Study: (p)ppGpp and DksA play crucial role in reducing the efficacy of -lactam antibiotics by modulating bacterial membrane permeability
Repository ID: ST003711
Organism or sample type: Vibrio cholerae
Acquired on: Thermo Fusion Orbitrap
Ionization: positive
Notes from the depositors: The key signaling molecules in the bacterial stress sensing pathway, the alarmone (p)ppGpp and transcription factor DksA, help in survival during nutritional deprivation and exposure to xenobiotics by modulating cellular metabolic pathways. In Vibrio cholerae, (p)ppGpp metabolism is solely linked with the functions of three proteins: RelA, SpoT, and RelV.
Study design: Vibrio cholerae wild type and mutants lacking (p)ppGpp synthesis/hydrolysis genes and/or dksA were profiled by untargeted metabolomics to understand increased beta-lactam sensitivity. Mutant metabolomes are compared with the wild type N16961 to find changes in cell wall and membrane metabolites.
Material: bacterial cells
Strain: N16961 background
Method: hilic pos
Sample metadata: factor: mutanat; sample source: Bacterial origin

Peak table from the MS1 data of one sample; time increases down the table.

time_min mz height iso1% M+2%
4.29 223.972 1.1e4 - -
4.29 821.708 1.0e4 - -
4.29 558.488 9.6e3 - -
4.29 148.097 8.0e3 - -
4.29 196.952 7.0e3 - -
4.29 752.929 6.9e3 - -
4.29 754.926 6.5e3 - -
4.29 834.649 6.4e3 - -
4.29 771.861 6.4e3 - -
4.29 282.279 6.2e3 - -
4.29 778.813 6.0e3 - -
4.29 974.130 5.4e3 - -
4.29 827.625 5.2e3 - -
4.31 486.553 2.4e4 - -
4.31 202.144 2.3e4 - -
4.31 484.556 1.9e4 - -
4.31 289.777 1.5e4 - -
4.31 248.781 1.2e4 - -
4.31 571.531 7.9e3 - -
4.31 632.421 7.1e3 - -
4.31 685.203 6.3e3 - -
4.31 141.913 5.8e3 - -
4.31 678.400 5.7e3 - -
4.34 470.579 2.7e4 - -
4.34 681.484 1.5e4 - -
4.34 542.515 1.2e4 - -
4.34 602.471 9.1e3 - -
4.34 620.442 9.0e3 - -
4.34 292.994 8.9e3 - -
4.34 273.803 7.6e3 - -
4.34 636.416 7.6e3 - -
4.34 456.603 7.6e3 - -
4.34 389.863 7.5e3 - -
4.34 220.902 7.4e3 - -
4.34 587.505 5.9e3 - -
4.34 696.372 5.4e3 - -
4.37 410.623 2.9e4 - -
4.37 468.582 2.8e4 - -
4.37 536.166 1.9e4 - -
4.37 263.139 1.8e4 - -
4.37 546.509 1.3e4 - -
4.37 373.889 8.7e3 - -
4.37 497.598 8.7e3 - -
4.37 694.374 8.4e3 - -
4.37 391.860 7.3e3 - -
4.37 474.574 6.6e3 - -
4.37 622.439 6.4e3 - -
4.37 284.295 6.1e3 - -
4.37 540.517 5.4e3 - -
4.40 342.087 2.8e4 - -
4.40 618.444 1.2e4 - -
4.40 562.483 1.1e4 - -
4.40 468.009 1.0e4 - -
4.40 450.611 8.5e3 - -
4.40 688.491 6.7e3 - -
4.40 604.468 6.6e3 - -
4.40 131.082 6.6e3 - -
4.40 178.134 6.5e3 - -
4.40 548.506 6.4e3 - -
4.40 676.403 6.3e3 - -
4.43 402.212 2.7e4 - -
4.43 315.931 1.5e4 - -
4.43 488.551 1.4e4 - -
4.43 560.486 1.2e4 - -
4.43 299.957 1.2e4 - -
4.43 347.124 8.1e3 - -
4.43 692.377 7.9e3 - -
4.43 502.244 7.7e3 - -
4.43 511.575 7.6e3 - -
4.43 634.418 7.6e3 - -
4.43 349.733 7.6e3 - -
4.43 375.887 7.5e3 - -
4.43 553.369 6.3e3 - -
4.43 490.548 6.0e3 - -
4.43 221.138 5.9e3 - -
4.43 139.148 5.8e3 - -
4.43 139.070 5.3e3 - -
4.46 466.585 1.2e4 - -
4.46 615.739 9.5e3 - -
4.46 434.937 8.1e3 - -
4.46 293.175 7.8e3 - -
4.46 543.804 7.6e3 - -
4.46 361.140 7.2e3 - -
4.46 334.989 6.6e3 - -
4.46 523.752 6.5e3 - -
4.46 564.481 5.4e3 - -
4.49 722.510 9.6e3 - -
4.49 617.737 8.8e3 - -
4.49 525.281 8.0e3 - -
4.49 541.941 7.6e3 - -
4.49 317.928 7.1e3 - -
4.49 451.173 5.4e3 - -
4.49 427.378 5.4e3 - -
4.52 246.127 9.2e3 - -
4.52 839.289 8.2e3 - -
4.52 374.229 6.9e3 - -
4.52 146.060 5.7e3 - -
4.55 219.134 2.7e4 - -
4.55 306.834 2.7e4 - -
4.55 481.851 2.3e4 - -
4.55 290.860 2.2e4 - -
4.55 149.060 1.3e4 - -
4.55 485.845 1.1e4 - -
4.55 378.102 1.1e4 - -
4.55 360.213 1.0e4 - -
4.55 292.857 9.9e3 - -
4.55 134.106 9.2e3 - -
4.55 252.904 8.7e3 - -
4.55 133.099 8.2e3 - -
4.55 218.092 7.6e3 - -
4.55 701.410 7.2e3 - -
4.55 317.182 6.9e3 - -
4.55 454.700 6.9e3 - -
4.55 243.996 6.7e3 - -
4.55 123.092 6.6e3 - -
4.55 510.867 6.2e3 - -
4.58 333.986 5.4e4 - -
4.58 407.918 4.3e4 10 70
4.58 194.946 3.9e4 - -
4.58 241.998 3.6e4 - -
4.58 180.102 3.3e4 - -
4.58 103.054 2.7e4 - -
4.58 232.902 2.6e4 - -
4.58 483.848 2.5e4 - -
4.58 216.928 2.0e4 - -
4.58 268.878 1.9e4 - -
4.58 364.793 1.8e4 - -
4.58 366.790 1.7e4 - -
4.58 364.065 1.5e4 - -
4.58 393.942 1.5e4 - -
4.58 380.767 1.4e4 - -
4.58 224.078 1.4e4 - -
4.58 721.507 1.4e4 - -
4.58 308.832 1.4e4 - -
4.58 557.781 1.4e4 - -
4.58 226.024 1.3e4 - -
4.58 320.009 1.2e4 - -
4.58 178.972 1.2e4 - -
4.58 118.065 1.2e4 - -
4.58 270.876 1.1e4 - -
4.58 382.764 1.1e4 - -
4.58 411.913 1.1e4 - -
4.58 326.110 9.2e3 - -
4.58 469.872 8.6e3 - -
4.58 559.778 8.5e3 - -
4.58 247.217 8.0e3 - -
4.58 456.697 7.6e3 - -
4.58 451.900 7.4e3 - -
4.58 508.870 6.3e3 - -
4.58 219.076 6.2e3 - -
4.58 389.095 5.6e3 - -
4.61 244.079 7.7e4 10 -
4.61 175.002 5.7e4 - -
4.61 318.012 3.0e4 - -
4.61 335.983 2.1e4 - -
4.61 391.944 1.9e4 - -
4.61 467.874 1.9e4 - -
4.61 465.877 1.8e4 - -
4.61 434.313 1.6e4 - -
4.61 290.171 1.6e4 - -
4.61 541.807 1.3e4 - -
4.61 246.145 1.2e4 - -
4.61 631.713 1.1e4 - -
4.61 131.049 9.3e3 - -
4.61 555.784 9.3e3 - -
4.61 539.810 9.1e3 - -
4.61 633.711 9.0e3 - -
4.61 414.215 8.3e3 - -
4.61 247.094 8.1e3 - -
4.61 258.037 7.1e3 - -
4.61 286.176 6.1e3 - -
4.61 705.646 6.0e3 - -
4.61 168.066 5.7e3 - -
4.61 130.086 5.3e3 - -
4.64 204.087 8.7e4 9 -
4.64 222.097 4.7e4 12 -
4.64 474.268 3.1e4 - -
4.64 186.076 2.0e4 - -
4.64 138.055 1.1e4 - -
4.64 328.127 8.1e3 - -
4.64 175.071 7.7e3 - -
4.64 281.009 6.8e3 - -
4.64 160.095 5.5e3 - -
4.67 188.071 4.9e4 14 -
4.67 136.112 4.2e4 - -
4.67 208.014 3.5e4 - -
4.67 360.995 1.8e4 - -
4.67 619.782 1.4e4 - -
4.67 157.076 1.3e4 - -
4.67 192.040 1.1e4 - -
4.67 125.107 8.4e3 - -
4.67 621.780 8.3e3 - -
4.67 307.065 7.5e3 - -
4.67 347.193 5.7e3 - -
4.70 285.083 7.2e4 - -
4.70 323.039 5.8e4 - -
4.70 362.009 1.7e4 - -
4.70 460.962 1.7e4 - -
4.70 455.944 1.1e4 - -
4.70 269.161 9.5e3 - -
